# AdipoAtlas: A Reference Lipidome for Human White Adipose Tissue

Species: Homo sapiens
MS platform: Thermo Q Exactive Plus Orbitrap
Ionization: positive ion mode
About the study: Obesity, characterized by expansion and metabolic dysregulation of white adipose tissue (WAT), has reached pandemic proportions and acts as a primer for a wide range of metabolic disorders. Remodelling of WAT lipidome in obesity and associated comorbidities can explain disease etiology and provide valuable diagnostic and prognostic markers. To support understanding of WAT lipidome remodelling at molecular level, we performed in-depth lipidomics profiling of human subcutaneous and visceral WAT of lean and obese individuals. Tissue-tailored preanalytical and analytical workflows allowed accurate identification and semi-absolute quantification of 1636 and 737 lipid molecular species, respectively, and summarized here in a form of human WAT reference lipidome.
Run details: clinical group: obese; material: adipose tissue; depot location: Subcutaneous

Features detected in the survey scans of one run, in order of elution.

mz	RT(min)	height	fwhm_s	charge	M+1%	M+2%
223.096	15.39	9.7e5	17	-	-	-
214.096	15.42	9.3e5	3	-	-	-
102.092	15.44	3.2e6	4	-	-	-
711.541	15.44	2.9e6	11	1	40	-
807.572	15.44	2.2e6	18	1	29	6
184.073	15.44	8.0e5	6	-	-	-
778.535	15.44	8.0e5	18	-	-	-
828.551	15.44	7.1e5	16	-	-	-
214.084	15.45	1.4e6	15	-	-	-
779.526	15.45	6.1e5	10	1	45	15
806.569	15.46	4.4e6	18	-	-	-
507.402	15.46	2.0e6	11	-	-	-
114.092	15.46	1.2e6	2	-	-	-
467.409	15.46	5.7e5	11	1	34	-
523.376	15.48	6.2e5	12	1	43	-
159.030	15.49	8.3e5	6	-	-	-
508.405	15.49	6.9e5	11	1	20	-
102.092	15.50	3.2e6	5	-	-	-
149.023	15.51	1.9e6	18	-	-	-
158.964	15.51	6.5e5	43	-	-	-
118.065	15.53	2.1e6	3	-	-	-
159.011	15.53	1.6e6	5	-	-	-
214.085	15.53	1.3e6	7	-	-	-
214.095	15.53	1.2e6	8	-	-	-
101.079	15.55	5.8e5	10	-	-	-
214.085	15.57	1.2e6	15	-	-	-
102.092	15.58	3.8e6	6	-	-	-
533.418	15.59	3.3e6	11	1	34	6
493.425	15.59	7.1e5	10	1	32	-
114.092	15.60	1.4e6	8	-	-	-
549.392	15.62	1.0e6	11	1	30	-
528.462	15.62	1.0e6	12	1	32	8
214.095	15.64	1.2e6	11	1	10	-
803.538	15.64	5.9e5	11	-	-	-
114.092	15.65	1.4e6	6	-	-	-
660.516	15.65	9.1e5	12	-	-	-
494.493	15.65	8.6e5	9	-	-	-
516.475	15.65	6.7e5	9	1	36	-
118.065	15.66	2.2e6	8	-	-	-
403.357	15.66	8.9e5	11	1	34	-
103.956	15.67	1.3e6	28	-	-	-
226.951	15.68	2.3e6	19	-	-	-
102.092	15.70	2.7e6	5	-	-	-
802.535	15.70	1.1e6	11	-	-	-
804.552	15.70	5.9e5	13	1	56	-
1215.747	15.71	7.0e5	7	1	88	-
118.065	15.72	2.0e6	3	-	-	-
1194.818	15.74	1.5e6	10	1	89	39
1199.773	15.74	8.2e5	8	1	76	36
141.000	15.76	4.6e6	3	-	-	-
199.189	15.76	1.7e6	25	1	8	-
159.011	15.77	1.8e6	17	1	10	7
149.023	15.77	2.1e6	8	-	-	-
718.538	15.78	9.7e5	19	-	-	-
226.951	15.80	2.4e6	5	-	-	-
149.023	15.81	1.9e6	6	-	-	-
468.336	15.83	1.0e6	12	1	32	8
445.367	15.83	3.1e6	10	-	-	-
452.362	15.83	3.1e6	13	1	32	-
768.553	15.83	1.4e6	10	1	41	13
784.575	15.83	6.5e5	20	-	-	-
165.091	15.85	3.1e6	5	-	-	-
118.065	15.85	2.1e6	7	-	-	-
446.371	15.86	9.3e5	10	-	-	-
226.951	15.88	2.2e6	7	1	4	-
160.023	15.88	7.4e5	62	-	-	-
118.065	15.89	2.3e6	8	-	-	-
165.091	15.89	4.2e6	11	-	-	-
554.478	15.89	4.0e6	10	1	37	8
559.433	15.89	3.9e6	12	1	33	-
519.441	15.89	1.5e6	9	1	33	-
575.407	15.89	8.7e5	13	-	-	-
149.023	15.90	1.8e6	3	-	-	-
101.079	15.91	6.4e5	37	-	-	-
159.011	15.93	1.6e6	2	-	-	-
114.092	15.94	1.4e6	7	-	-	-
102.092	15.95	3.0e6	2	-	-	-
214.085	15.95	9.3e5	2	-	-	-
226.951	15.96	1.8e6	5	-	-	-
214.084	15.99	1.6e6	9	-	-	-
102.092	16.00	2.9e6	6	-	-	-
212.074	16.00	2.2e6	90	-	-	-
532.470	16.01	3.3e6	8	1	36	-
226.951	16.02	1.7e6	4	-	-	-
118.065	16.02	2.2e6	5	-	-	-
510.488	16.03	4.1e6	8	1	36	8
647.539	16.03	5.8e5	9	1	48	15
759.587	16.04	3.9e6	6	1	44	9
492.477	16.04	2.0e6	8	1	34	6
742.561	16.04	1.7e6	6	1	39	-
184.073	16.05	1.5e6	4	-	-	-
214.095	16.05	1.3e6	8	-	-	-
141.000	16.06	4.6e6	4	1	8	-
339.289	16.06	3.5e6	7	1	24	3
764.542	16.06	2.2e6	6	1	41	-
149.023	16.06	2.0e6	15	-	-	-
103.956	16.06	1.2e6	16	-	-	-
236.071	16.06	1.1e6	8	-	-	-
164.013	16.06	1.1e6	136	-	-	-
569.541	16.06	6.5e5	6	-	-	-
722.512	16.06	6.0e5	5	1	57	20
413.378	16.06	5.8e5	9	1	33	-
214.084	16.07	1.1e6	10	-	-	-
797.529	16.07	1.0e6	8	1	45	12
766.575	16.07	9.8e5	9	1	55	-
551.503	16.07	9.2e5	5	1	43	-
757.538	16.07	6.9e5	6	-	-	-
744.553	16.08	5.7e6	10	1	46	13
368.389	16.08	1.5e6	10	1	29	-
580.493	16.08	1.3e6	10	1	35	-
775.547	16.08	7.2e5	10	1	54	-
121.966	16.08	6.2e5	30	-	-	-
792.574	16.08	5.8e5	8	-	-	-
184.073	16.09	5.6e6	2	-	-	-
691.575	16.09	5.6e5	8	-	-	-
740.558	16.09	3.5e6	11	1	51	-
125.986	16.09	9.2e5	28	-	-	-
171.149	16.09	8.5e5	49	-	-	-
809.588	16.10	1.1e6	10	1	30	-
863.627	16.10	5.5e5	11	1	37	-
739.526	16.11	5.5e5	9	1	38	-
102.092	16.13	2.3e6	4	-	-	-
125.000	16.13	1.3e6	4	-	-	-
212.074	16.14	2.1e6	45	-	-	-
214.095	16.14	1.2e6	9	-	-	-
160.023	16.14	6.9e5	16	-	-	-
771.572	16.14	5.6e5	8	-	-	-
558.485	16.15	4.6e6	9	1	38	8
832.584	16.15	3.6e6	12	1	52	18
102.092	16.15	3.1e6	12	-	-	-
828.551	16.15	1.8e6	15	1	52	-
884.606	16.15	1.3e6	7	1	55	18
862.624	16.15	1.1e6	8	-	-	-
518.493	16.16	4.3e6	10	1	38	8
371.264	16.16	1.4e6	10	2	48	-
770.569	16.16	1.3e6	9	-	-	-
175.891	16.16	9.7e5	12	-	-	-
704.545	16.16	9.3e5	12	-	-	-
104.107	16.16	6.1e5	12	-	-	-
141.000	16.17	4.6e6	6	-	-	-
722.548	16.17	1.5e6	8	2	93	-
726.058	16.18	3.9e6	10	1	15	-
125.000	16.19	2.4e6	7	-	-	-
214.084	16.19	1.3e6	9	-	-	-
141.000	16.21	4.1e6	4	-	-	-
118.065	16.21	2.1e6	7	-	-	-
232.120	16.21	9.8e5	221	-	-	-
214.084	16.21	1.4e6	19	-	-	-
703.533	16.21	8.0e5	12	-	-	-
223.096	16.22	1.2e6	43	-	-	-
445.367	16.22	8.4e5	12	-	-	-
757.042	16.22	7.1e5	7	-	-	-
790.574	16.23	2.7e6	19	1	64	-
741.530	16.23	2.3e6	16	1	47	-
703.549	16.23	1.5e6	11	-	-	-
1428.124	16.23	1.3e6	11	1	106	38
1076.840	16.23	1.3e6	8	2	112	-
185.077	16.23	9.5e5	11	1	17	-
809.578	16.23	8.3e5	9	-	-	-
141.000	16.24	4.5e6	10	-	-	-
105.954	16.26	5.5e5	18	-	-	-
214.085	16.27	1.3e6	5	-	-	-
114.092	16.28	1.4e6	23	-	-	-
1441.214	16.28	8.1e5	8	1	82	43
159.030	16.28	1.1e6	6	-	-	-
1409.104	16.28	6.7e5	8	1	90	45
102.092	16.29	3.0e6	3	-	-	-
214.095	16.30	1.5e6	9	-	-	-
103.956	16.30	1.2e6	11	-	-	-
118.065	16.31	2.2e6	8	-	-	-
786.540	16.31	7.5e5	11	1	47	-
102.092	16.32	3.4e6	6	-	-	-
125.000	16.32	1.4e6	12	-	-	-
737.640	16.34	1.3e6	10	-	-	-
760.628	16.34	5.0e6	11	1	44	11
793.543	16.34	2.9e6	17	1	40	10
544.303	16.34	2.3e6	9	1	30	-
743.092	16.34	6.9e5	9	2	90	-
727.038	16.34	6.5e5	6	2	66	-
728.519	16.37	3.1e6	9	1	41	-
361.273	16.37	9.9e5	11	1	30	-
764.522	16.37	7.8e5	10	1	44	-
526.293	16.37	6.2e5	12	-	-	-
104.107	16.37	5.9e5	9	-	-	-
796.506	16.38	5.6e5	8	1	44	-
118.065	16.40	2.1e6	5	-	-	-
160.023	16.40	7.4e5	23	-	-	-
141.000	16.41	4.3e6	4	-	-	-
214.095	16.41	1.1e6	9	1	10	-
232.119	16.41	9.8e5	16	-	-	-
740.046	16.41	9.9e5	7	1	44	-
822.522	16.42	1.4e6	16	-	-	-
752.575	16.42	1.1e6	11	1	26	-
102.092	16.45	3.6e6	10	-	-	-
751.572	16.45	2.2e6	12	-	-	-
770.509	16.45	9.1e5	11	1	40	-
752.558	16.45	7.9e5	13	-	-	-
823.525	16.45	7.9e5	16	-	-	-
723.515	16.46	7.1e5	8	-	-	-
732.586	16.46	6.6e5	4	1	45	-
